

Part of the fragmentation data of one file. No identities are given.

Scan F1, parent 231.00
peak_mz    norm. int.
=====================
44.000     7.7
61.000     7.9
75.000     9.0
91.000     6.2
108.000    100.0
181.000    8.8
